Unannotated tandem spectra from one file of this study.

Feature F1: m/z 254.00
mz <- c(103.0000, 204.0000, 141.0000, 58.0000)
h <- c(999, 946, 841, 105)
